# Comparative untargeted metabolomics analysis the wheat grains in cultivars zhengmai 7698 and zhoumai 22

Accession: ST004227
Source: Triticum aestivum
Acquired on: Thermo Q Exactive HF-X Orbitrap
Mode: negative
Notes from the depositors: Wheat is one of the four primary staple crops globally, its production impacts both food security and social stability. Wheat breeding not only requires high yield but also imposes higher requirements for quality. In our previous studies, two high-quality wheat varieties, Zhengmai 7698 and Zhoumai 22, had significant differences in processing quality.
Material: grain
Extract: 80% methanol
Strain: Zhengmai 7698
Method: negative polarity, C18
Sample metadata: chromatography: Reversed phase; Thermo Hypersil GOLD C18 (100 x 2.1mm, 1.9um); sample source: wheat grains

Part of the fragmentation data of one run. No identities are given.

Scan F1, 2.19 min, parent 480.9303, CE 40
masses = np.array([70.0099, 158.9389, 217.2675, 250.9291, 290.9226, 300.9750, 301.0053, 379.7977, 480.9370])
heights = np.array([13, 24, 100, 17, 15, 17, 13, 12, 32])

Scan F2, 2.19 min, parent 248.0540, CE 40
masses = np.array([69.9922, 96.9598, 128.0352, 151.8790, 180.0661, 202.0502, 215.9029, 215.9280])
heights = np.array([11, 42, 26, 12, 67, 27, 30, 100])

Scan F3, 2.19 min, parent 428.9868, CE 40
masses = np.array([51.9186, 87.0083, 114.9100, 146.9887, 191.0215, 213.9827, 232.9896, 245.0377, 300.9963])
heights = np.array([6, 7, 6, 7, 7, 100, 9, 6, 30])

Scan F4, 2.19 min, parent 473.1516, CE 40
masses = np.array([176.8966, 213.9180, 213.9601, 213.9987, 214.0360, 274.7252, 300.9790, 449.1267])
heights = np.array([21, 22, 100, 88, 31, 19, 44, 26])

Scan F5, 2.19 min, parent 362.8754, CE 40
masses = np.array([99.9251, 114.8819, 295.1079, 301.0042])
heights = np.array([32, 27, 52, 100])

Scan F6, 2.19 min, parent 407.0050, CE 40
masses = np.array([111.0087, 113.0127, 145.0090, 188.9998, 191.0197, 193.0263, 198.9825, 216.0152, 216.0401, 232.9885, 300.9808, 302.9971, 407.0069])
heights = np.array([35, 13, 24, 24, 21, 21, 72, 25, 100, 71, 32, 29, 27])

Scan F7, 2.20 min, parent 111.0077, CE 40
masses = np.array([58.1612, 62.3213, 62.3448, 62.3484, 63.6733, 66.6446, 69.2039, 103.5585])
heights = np.array([78, 78, 100, 71, 80, 78, 71, 86])

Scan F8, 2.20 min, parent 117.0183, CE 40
masses = np.array([102.0594])
heights = np.array([100])

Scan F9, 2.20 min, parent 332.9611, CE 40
masses = np.array([78.9584, 87.0077, 96.9590, 111.0005, 111.0088, 156.9605, 191.0215, 213.0043, 214.2317, 214.2577, 216.9392, 228.9423, 270.9619, 300.9823])
heights = np.array([13, 100, 43, 9, 22, 26, 26, 12, 81, 35, 10, 60, 16, 31])

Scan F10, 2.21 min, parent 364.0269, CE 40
masses = np.array([65.0542, 71.0087, 71.0324, 79.9932, 87.0080, 208.9223, 215.0437, 215.0816, 260.0181, 262.9017, 300.9814])
heights = np.array([33, 27, 28, 32, 33, 51, 70, 100, 49, 35, 34])

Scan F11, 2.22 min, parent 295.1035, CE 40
masses = np.array([59.0127, 71.0128, 85.0290, 85.1167, 87.8642, 89.0233, 101.0232, 113.0243, 119.0337, 133.0504, 195.8513, 199.2379, 214.2698, 295.1037])
heights = np.array([32, 15, 3, 3, 2, 20, 14, 7, 13, 3, 3, 3, 14, 100])

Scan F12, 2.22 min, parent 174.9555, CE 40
masses = np.array([118.9652, 146.9603, 174.9555])
heights = np.array([34, 100, 15])

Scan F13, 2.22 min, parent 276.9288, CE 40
masses = np.array([69.0471, 70.9946, 159.0851, 214.1614, 214.1877])
heights = np.array([9, 9, 12, 100, 53])

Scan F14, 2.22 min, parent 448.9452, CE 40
masses = np.array([87.0077, 111.0089, 191.0215, 208.9590, 215.9213, 215.9476, 218.9927, 230.9890, 234.9877, 237.0024, 240.9705, 300.9927, 315.0106, 344.9813])
heights = np.array([55, 35, 19, 18, 29, 74, 20, 21, 35, 19, 100, 47, 20, 96])

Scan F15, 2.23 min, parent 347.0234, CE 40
masses = np.array([78.9585, 87.0083, 111.0088, 123.8493, 156.9601, 172.9773, 191.0189, 216.8766, 242.9848, 301.0067])
heights = np.array([40, 38, 82, 25, 20, 30, 100, 21, 25, 95])

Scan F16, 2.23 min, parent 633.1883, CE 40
masses = np.array([52.4850, 62.3873, 81.7586, 86.1431, 214.4657, 216.5813, 237.9998, 300.5750, 301.0024])
heights = np.array([10, 22, 10, 9, 11, 100, 10, 13, 18])

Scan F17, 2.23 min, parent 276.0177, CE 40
masses = np.array([50.9403, 60.9447, 66.8966, 102.9489, 111.0083, 124.0338, 173.9212, 186.0232, 248.0244, 276.0207])
heights = np.array([29, 32, 31, 34, 46, 32, 30, 100, 42, 29])

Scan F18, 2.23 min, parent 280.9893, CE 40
masses = np.array([86.9690, 87.0076, 126.9893, 127.0016, 148.9823, 151.0002, 176.9043, 176.9775, 190.9925, 194.9899, 213.0013, 220.9679, 234.9832, 280.9895])
heights = np.array([18, 100, 17, 44, 14, 16, 23, 51, 11, 21, 52, 11, 19, 41])

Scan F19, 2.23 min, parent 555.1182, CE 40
masses = np.array([57.0124, 87.0085, 92.1024, 127.0011, 142.8619, 213.0017, 295.9762, 300.9743, 301.0092])
heights = np.array([14, 63, 15, 16, 15, 100, 19, 33, 26])

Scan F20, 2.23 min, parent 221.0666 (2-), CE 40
masses = np.array([92.9946, 99.0089, 113.0007, 150.9481, 153.0189, 156.9923, 161.0466, 174.9195, 192.9311, 206.0231, 218.2232, 221.0694, 300.9729, 301.0065])
heights = np.array([78, 16, 64, 22, 15, 15, 17, 28, 59, 27, 100, 47, 19, 18])

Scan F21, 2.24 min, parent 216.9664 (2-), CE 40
masses = np.array([72.9926, 83.0491, 87.0086, 96.9590, 111.0443, 115.0404, 127.0390, 128.9651, 146.9604, 155.0343, 172.9537, 199.0244, 213.4404, 300.9846])
heights = np.array([19, 27, 18, 32, 23, 18, 59, 18, 24, 77, 48, 54, 100, 27])

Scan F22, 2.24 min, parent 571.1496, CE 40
masses = np.array([89.0237, 228.0741, 300.9842, 313.6977, 503.1727])
heights = np.array([56, 55, 100, 63, 69])

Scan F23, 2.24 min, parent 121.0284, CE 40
masses = np.array([55.8130, 62.3497, 66.3181, 74.8230, 83.6451, 121.0283])
heights = np.array([8, 9, 8, 7, 8, 100])

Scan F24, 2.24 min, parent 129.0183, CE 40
masses = np.array([50.0392, 54.9981, 56.9822, 58.9479, 65.0890, 71.0602, 73.1072, 79.1126, 82.1080, 90.8745, 93.9474, 102.1200, 114.9737, 124.8559])
heights = np.array([94, 95, 93, 80, 79, 91, 86, 91, 88, 96, 82, 100, 90, 82])

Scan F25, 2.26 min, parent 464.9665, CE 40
masses = np.array([70.0611, 75.0878, 87.0083, 125.0640, 148.9847, 158.9927, 191.0207, 234.9565, 256.9488, 300.9774, 360.9598, 464.9648])
heights = np.array([20, 18, 33, 16, 20, 19, 19, 43, 37, 100, 56, 85])

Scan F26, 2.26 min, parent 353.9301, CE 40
masses = np.array([80.9646, 126.0427, 128.0349, 135.1667, 143.0466, 179.0463, 225.0199, 264.9009, 285.9442, 300.9724, 301.0116, 336.0579, 347.9864])
heights = np.array([100, 36, 60, 38, 93, 35, 62, 39, 38, 68, 71, 51, 43])

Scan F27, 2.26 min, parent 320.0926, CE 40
masses = np.array([128.0351, 215.0560, 215.0821, 300.9845, 303.9727, 320.0962])
heights = np.array([20, 100, 67, 54, 15, 25])

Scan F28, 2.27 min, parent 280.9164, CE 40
masses = np.array([86.9688, 87.0076, 126.9891, 127.0014, 148.9818, 151.0004, 169.0128, 176.9038, 176.9773, 190.9938, 194.9901, 213.0015, 214.8446, 234.9836])
heights = np.array([14, 100, 16, 44, 17, 16, 10, 25, 52, 12, 25, 56, 27, 23])

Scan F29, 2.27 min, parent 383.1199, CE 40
masses = np.array([59.0132, 113.0243, 230.7449, 300.9858, 383.1219])
heights = np.array([37, 44, 43, 100, 90])

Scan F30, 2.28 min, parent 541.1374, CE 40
masses = np.array([159.1863, 185.7838, 215.1913, 215.2176, 289.7180, 301.0034])
heights = np.array([14, 12, 100, 52, 14, 33])

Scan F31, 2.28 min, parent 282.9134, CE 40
masses = np.array([68.9430, 150.0423, 151.0259, 170.9894, 178.9033, 186.9541, 210.2397, 221.1442])
heights = np.array([37, 40, 61, 97, 100, 34, 37, 34])

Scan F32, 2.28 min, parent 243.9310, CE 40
masses = np.array([100.0412, 101.0889, 110.0247, 111.0279, 116.0711, 135.1449, 197.1169, 201.0601])
heights = np.array([34, 32, 100, 68, 36, 37, 35, 66])

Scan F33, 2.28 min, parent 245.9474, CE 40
masses = np.array([68.5033, 76.7318, 81.2174, 103.9196, 140.3804, 148.9332, 172.0881, 217.3183, 221.5916, 221.6137, 221.6365])
heights = np.array([32, 35, 33, 51, 36, 36, 33, 79, 58, 100, 33])

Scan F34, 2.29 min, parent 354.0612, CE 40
masses = np.array([80.9645, 115.0394, 143.0462, 182.7914, 186.8282, 225.0199, 285.9460, 300.9843, 303.6990, 336.0553, 354.0615])
heights = np.array([34, 10, 21, 10, 12, 13, 22, 39, 12, 32, 100])

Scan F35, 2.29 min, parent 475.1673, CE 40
masses = np.array([173.8494, 198.1860, 217.9416, 217.9670, 238.9536, 300.9755, 301.0078, 429.1671])
heights = np.array([21, 20, 43, 100, 19, 27, 34, 39])

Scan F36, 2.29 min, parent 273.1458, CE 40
masses = np.array([87.0083, 136.9859, 156.9601, 168.9473, 186.9581])
heights = np.array([100, 73, 41, 71, 47])

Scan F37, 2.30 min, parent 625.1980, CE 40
masses = np.array([62.3505, 82.4864, 112.5983, 218.7277, 218.7536, 272.9991, 293.4498, 409.2508])
heights = np.array([29, 28, 27, 56, 100, 30, 33, 34])

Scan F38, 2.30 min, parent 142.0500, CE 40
masses = np.array([55.7110, 69.0859, 75.5604, 84.5938])
heights = np.array([93, 100, 85, 99])

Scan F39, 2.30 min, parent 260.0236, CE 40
masses = np.array([96.8589, 112.0121, 119.0505, 128.0361, 128.0835, 180.0671, 192.0249, 199.0098, 214.0063, 216.9244, 216.9692, 221.8462, 223.8416, 260.0250])
heights = np.array([31, 49, 42, 100, 37, 33, 52, 36, 58, 39, 56, 99, 57, 55])

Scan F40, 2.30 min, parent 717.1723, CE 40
masses = np.array([219.2384, 219.2581, 300.9583, 301.0024, 504.7478])
heights = np.array([52, 38, 33, 100, 22])

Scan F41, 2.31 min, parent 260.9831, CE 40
masses = np.array([78.9584, 96.9693, 119.0499, 126.9494, 129.0143, 170.9390, 173.0023, 181.0525, 188.9997, 216.9142, 216.9941, 219.2251, 219.2475, 260.9860])
heights = np.array([25, 18, 18, 42, 45, 27, 71, 53, 27, 21, 78, 31, 43, 100])

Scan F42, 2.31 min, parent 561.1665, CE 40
masses = np.array([93.0734, 155.9404, 159.8569, 216.0445, 300.9762, 301.0080, 561.1696])
heights = np.array([10, 13, 11, 100, 13, 20, 24])

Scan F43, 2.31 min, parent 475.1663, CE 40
masses = np.array([87.8691, 91.9204, 145.0132, 217.9556, 300.9760, 429.1624])
heights = np.array([17, 14, 13, 100, 17, 30])

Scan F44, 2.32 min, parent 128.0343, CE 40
masses = np.array([61.8277, 62.4392, 80.2292, 102.0187])
heights = np.array([44, 100, 42, 46])

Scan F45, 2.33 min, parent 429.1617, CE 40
masses = np.array([59.0063, 59.0128, 67.0573, 71.0236, 215.0804, 215.1065, 267.1090, 300.9735, 301.0158, 429.1671])
heights = np.array([12, 17, 11, 14, 100, 67, 16, 33, 22, 22])

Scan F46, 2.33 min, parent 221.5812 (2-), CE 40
masses = np.array([59.0128, 61.4665, 62.4917, 92.9954, 101.0240, 103.9201, 113.0018, 130.2851, 141.4787, 174.9196, 177.3146, 192.9284, 206.0237, 300.9768])
heights = np.array([34, 17, 33, 44, 28, 32, 44, 18, 18, 34, 19, 90, 25, 100])

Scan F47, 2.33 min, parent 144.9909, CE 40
masses = np.array([58.0425, 62.8449, 91.9708, 128.3239])
heights = np.array([82, 76, 90, 100])

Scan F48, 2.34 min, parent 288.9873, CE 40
masses = np.array([70.9877, 110.0236, 111.0200, 146.9614, 159.8782, 160.8424, 174.9572, 191.0210, 200.0576, 213.9897, 214.0156, 243.0626, 255.0476, 270.9277])
heights = np.array([8, 36, 28, 10, 8, 13, 9, 14, 16, 21, 92, 100, 8, 9])

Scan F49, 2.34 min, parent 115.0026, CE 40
masses = np.array([50.3804, 55.3486, 60.1712, 62.4478, 62.4508, 88.2630])
heights = np.array([54, 56, 58, 100, 85, 66])

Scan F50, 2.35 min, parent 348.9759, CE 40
masses = np.array([176.9791, 180.0574, 213.0029, 215.2406, 234.9860, 280.9891, 300.9840])
heights = np.array([78, 63, 65, 64, 69, 81, 100])

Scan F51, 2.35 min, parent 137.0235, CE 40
masses = np.array([52.0887, 62.3784, 84.4853, 90.9600, 100.8672])
heights = np.array([65, 100, 59, 62, 63])

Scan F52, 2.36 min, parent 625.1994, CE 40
masses = np.array([69.9217, 83.9591, 98.9522, 300.9741, 301.0080, 375.8692])
heights = np.array([50, 48, 52, 78, 100, 55])

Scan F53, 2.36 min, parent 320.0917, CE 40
masses = np.array([55.0459, 66.0073, 113.0725, 128.0353, 157.0623, 213.1460, 286.1105, 300.9808])
heights = np.array([33, 44, 42, 100, 59, 46, 45, 46])

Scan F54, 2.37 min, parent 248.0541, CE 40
masses = np.array([96.9589, 119.0503, 128.0359, 163.0414, 170.1674, 180.0660, 201.9598, 202.0497, 215.8784, 215.9046, 248.0578])
heights = np.array([54, 11, 23, 17, 6, 100, 13, 16, 47, 20, 10])

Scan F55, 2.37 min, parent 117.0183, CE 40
masses = np.array([50.0477, 61.5810, 62.3578, 81.8050, 89.2803, 97.1374])
heights = np.array([65, 60, 100, 72, 60, 81])

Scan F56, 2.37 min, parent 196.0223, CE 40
masses = np.array([128.0343, 160.8410])
heights = np.array([100, 6])

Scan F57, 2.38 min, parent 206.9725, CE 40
masses = np.array([59.0130, 73.0287, 75.0020, 92.9951, 118.9920, 139.0004, 161.0451, 162.9249, 162.9822, 206.9713])
heights = np.array([3, 4, 13, 5, 63, 51, 21, 14, 100, 41])

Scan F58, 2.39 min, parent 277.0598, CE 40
masses = np.array([110.0062, 115.0037, 139.0014, 192.0872])
heights = np.array([50, 100, 65, 61])

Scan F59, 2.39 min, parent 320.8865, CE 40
masses = np.array([102.9483, 146.9619, 157.0616, 160.2002, 174.9557, 219.2497, 221.8595, 231.1336, 250.1882, 301.0011])
heights = np.array([18, 43, 12, 11, 100, 76, 14, 12, 16, 23])

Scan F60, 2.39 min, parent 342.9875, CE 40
masses = np.array([50.9738, 59.0130, 71.0132, 89.0240, 181.0621, 186.9703, 225.1611, 230.9631, 298.9991, 300.9778])
heights = np.array([34, 74, 72, 100, 34, 47, 31, 33, 39, 39])

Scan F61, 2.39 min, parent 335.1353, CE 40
masses = np.array([59.0127, 89.0235, 98.9559, 198.9378, 198.9567, 206.9962, 300.9677, 301.0099, 335.1352])
heights = np.array([41, 17, 19, 26, 37, 21, 35, 60, 100])

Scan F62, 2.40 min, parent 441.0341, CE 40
masses = np.array([84.9985, 217.0130, 300.9860, 409.9628, 427.0258])
heights = np.array([14, 100, 29, 12, 14])

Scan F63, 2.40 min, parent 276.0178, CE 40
masses = np.array([89.8761, 103.9198, 109.9588, 181.8984, 185.9869, 186.0246, 229.8764, 230.0134, 232.0279, 248.0260])
heights = np.array([23, 23, 21, 46, 29, 100, 32, 25, 26, 49])

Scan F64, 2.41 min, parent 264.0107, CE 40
masses = np.array([79.1081, 128.0358, 155.8259, 180.1609, 196.0255, 196.1493, 198.9189])
heights = np.array([27, 100, 30, 29, 33, 27, 26])

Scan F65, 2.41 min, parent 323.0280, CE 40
masses = np.array([67.9950, 78.9585, 86.1081, 96.9690, 170.2189, 182.0620, 223.1240, 301.0016, 323.0301])
heights = np.array([41, 99, 35, 51, 41, 39, 34, 61, 100])

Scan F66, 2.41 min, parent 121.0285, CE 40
masses = np.array([50.1814, 55.2649, 62.3483, 82.7286, 89.5466, 121.0284])
heights = np.array([6, 7, 7, 7, 8, 100])

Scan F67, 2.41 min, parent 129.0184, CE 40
masses = np.array([62.4495, 62.4528, 66.0624, 66.5559, 98.7631, 115.9342, 120.5748])
heights = np.array([68, 100, 43, 51, 51, 41, 40])

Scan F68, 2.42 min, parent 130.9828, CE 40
masses = np.array([51.4023, 51.9914, 62.4564, 69.6070, 76.2406, 83.4311, 83.7612, 86.9324])
heights = np.array([44, 43, 100, 46, 44, 54, 53, 58])

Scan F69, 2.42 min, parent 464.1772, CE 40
masses = np.array([213.9789, 214.0261, 214.0702, 214.1122, 214.1560, 300.9912])
heights = np.array([31, 100, 98, 29, 28, 58])

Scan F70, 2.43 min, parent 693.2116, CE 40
masses = np.array([52.9999, 214.8911, 217.8164, 252.2280, 300.9906, 469.9450])
heights = np.array([9, 100, 8, 9, 32, 7])

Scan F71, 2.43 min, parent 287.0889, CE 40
masses = np.array([52.3359, 54.1979, 114.5012, 127.8559, 137.3373, 164.7439, 216.9380, 241.0865])
heights = np.array([10, 11, 11, 11, 10, 11, 100, 25])

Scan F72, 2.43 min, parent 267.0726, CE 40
masses = np.array([113.0246, 135.0312, 144.9819, 151.0265, 156.9009, 159.0837, 172.9784, 178.9109, 198.9584, 217.1274, 217.1540, 220.9965, 267.0731])
heights = np.array([21, 31, 22, 22, 14, 17, 43, 17, 62, 63, 60, 15, 100])

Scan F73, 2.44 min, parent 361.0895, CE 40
masses = np.array([73.0288, 117.0192, 217.8003, 301.0048])
heights = np.array([13, 44, 100, 22])

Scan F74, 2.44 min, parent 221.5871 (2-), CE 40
masses = np.array([59.0131, 70.6748, 89.0242, 92.6498, 92.9952, 113.0022, 161.0466, 174.9206, 192.9130, 192.9315, 218.0581, 228.0852, 300.9885, 394.1735])
heights = np.array([26, 24, 28, 22, 54, 26, 32, 45, 29, 100, 27, 22, 25, 25])

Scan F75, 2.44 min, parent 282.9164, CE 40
masses = np.array([126.9493, 150.0420, 170.9396, 173.9886, 214.9298, 236.9678, 268.0407])
heights = np.array([100, 73, 53, 32, 37, 55, 41])

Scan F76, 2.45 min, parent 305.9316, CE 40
masses = np.array([61.9873, 74.0243, 98.0002, 128.0361, 143.0471, 160.0080, 179.0473, 215.9153, 215.9406, 254.0822, 272.0929, 300.9981])
heights = np.array([100, 12, 13, 29, 37, 11, 12, 76, 13, 18, 24, 25])

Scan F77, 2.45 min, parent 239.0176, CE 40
masses = np.array([68.9947, 78.9584, 93.0914, 96.9595, 102.9566, 158.9257, 207.2576, 210.8961, 215.0400, 215.0668, 239.0197])
heights = np.array([20, 19, 18, 18, 22, 21, 20, 32, 100, 93, 29])

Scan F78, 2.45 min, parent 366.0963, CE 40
masses = np.array([107.9270, 196.7785, 300.9870, 330.1245, 363.0766])
heights = np.array([37, 32, 64, 100, 34])

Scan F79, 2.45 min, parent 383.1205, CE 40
masses = np.array([61.0686, 71.0132, 75.0690, 134.0475, 135.0501, 300.9873, 383.1195])
heights = np.array([17, 21, 17, 33, 18, 33, 100])

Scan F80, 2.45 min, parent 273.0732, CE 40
masses = np.array([71.0131, 136.9850, 160.9106, 204.9722, 215.9992])
heights = np.array([10, 83, 11, 55, 100])

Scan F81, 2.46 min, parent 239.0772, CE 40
masses = np.array([74.0336, 95.0617, 102.9564, 111.1421, 112.9857, 195.0287, 210.8967, 215.9308])
heights = np.array([11, 10, 17, 13, 13, 13, 25, 100])

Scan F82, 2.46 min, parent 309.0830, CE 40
masses = np.array([146.0827, 215.9043, 215.9499, 300.9796])
heights = np.array([100, 84, 37, 37])

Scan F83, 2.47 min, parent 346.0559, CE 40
masses = np.array([78.9579, 96.9690, 97.1270, 125.9673, 134.0478, 215.2090, 300.9695, 301.0040, 334.9140, 346.0569])
heights = np.array([78, 19, 9, 7, 20, 100, 17, 22, 10, 66])

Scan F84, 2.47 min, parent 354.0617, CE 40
masses = np.array([52.0602, 80.9646, 120.9502, 143.0464, 148.0484, 217.8882, 293.7360, 300.9660, 301.0026, 354.0624])
heights = np.array([17, 28, 21, 32, 19, 100, 18, 26, 38, 83])

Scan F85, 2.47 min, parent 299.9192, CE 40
masses = np.array([64.9533, 187.9431, 216.0490, 216.0960, 231.9340])
heights = np.array([49, 71, 71, 100, 93])

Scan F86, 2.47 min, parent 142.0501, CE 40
masses = np.array([51.9777, 62.3757, 62.8387, 64.0479, 66.5538, 72.8607, 75.8298, 108.7394])
heights = np.array([63, 100, 47, 59, 58, 49, 53, 57])

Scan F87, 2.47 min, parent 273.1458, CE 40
masses = np.array([73.8922, 127.9250, 136.9847, 172.9382, 188.7891, 204.9722, 205.2352, 216.7581])
heights = np.array([7, 9, 100, 9, 9, 49, 8, 35])

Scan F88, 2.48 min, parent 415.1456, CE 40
masses = np.array([111.0330, 136.1355, 158.9174, 300.9812, 324.3122])
heights = np.array([40, 44, 48, 100, 46])

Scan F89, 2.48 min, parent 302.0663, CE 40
masses = np.array([72.9618, 104.9046, 242.0828, 247.0724])
heights = np.array([68, 75, 100, 70])

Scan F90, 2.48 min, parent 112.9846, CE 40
masses = np.array([53.1937, 62.3900, 106.3128])
heights = np.array([58, 100, 57])

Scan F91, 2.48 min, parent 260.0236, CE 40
masses = np.array([119.0502, 128.0355, 130.0875, 180.0683, 195.9166, 205.8309, 221.8423, 223.8421, 260.0223])
heights = np.array([31, 22, 17, 57, 17, 16, 79, 55, 100])
